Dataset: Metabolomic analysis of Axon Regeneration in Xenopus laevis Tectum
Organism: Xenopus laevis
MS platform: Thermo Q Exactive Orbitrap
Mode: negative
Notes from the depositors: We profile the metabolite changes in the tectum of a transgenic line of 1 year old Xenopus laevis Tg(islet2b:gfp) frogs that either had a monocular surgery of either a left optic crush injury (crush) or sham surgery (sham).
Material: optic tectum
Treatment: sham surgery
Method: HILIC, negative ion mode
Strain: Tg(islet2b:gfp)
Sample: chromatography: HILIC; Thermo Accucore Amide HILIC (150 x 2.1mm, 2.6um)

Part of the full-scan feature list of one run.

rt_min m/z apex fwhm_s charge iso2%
5.28 193.8153 1.5e6 4 - -
5.28 158.8461 1.5e6 4 - -
5.28 218.0934 1.5e6 4 1 -
5.28 136.8622 1.2e6 4 - -
5.28 80.9737 1.1e6 5 - -
5.28 219.8553 9.5e5 4 - -
5.28 221.8524 9.1e5 4 1 30
5.28 209.8337 7.1e5 4 - -
5.28 123.9011 5.8e5 4 - -
5.28 170.8703 5.0e5 4 - -
5.28 255.8225 4.6e5 4 - -
5.28 82.9530 4.5e5 4 - -
5.28 257.8197 4.5e5 4 - -
5.28 190.9281 4.4e5 6 - -
5.28 256.0499 4.3e5 4 1 34
5.28 82.9707 4.1e5 4 - -
5.28 187.8607 3.9e5 4 - -
5.28 441.6820 3.6e5 4 - -
5.28 439.6850 3.3e5 4 - -
5.28 172.8673 3.3e5 4 - -
5.28 180.8992 3.2e5 4 - -
5.28 136.8611 3.1e5 5 - -
5.28 125.8994 2.6e5 4 - -
5.28 235.0838 2.5e5 4 1 -
5.28 189.8577 2.5e5 4 - -
5.28 443.6791 2.2e5 4 - -
5.28 92.9269 1.9e5 4 - -
5.28 105.0183 1.8e5 3 - -
5.28 155.8735 1.8e5 4 - -
5.28 177.8444 1.8e5 5 - -
5.28 84.9500 1.6e5 4 - -
5.28 221.8005 1.6e5 4 - -
5.28 102.9558 1.6e5 3 - -
5.28 125.8982 1.5e5 4 - -
5.30 134.8644 1.0e6 6 - -
5.37 160.8416 2.9e6 6 - -
5.40 91.0025 4.2e6 6 - -
5.40 160.8413 3.8e6 4 - -
5.40 112.9845 7.6e5 4 - -
5.46 132.8669 1.1e6 9 - -
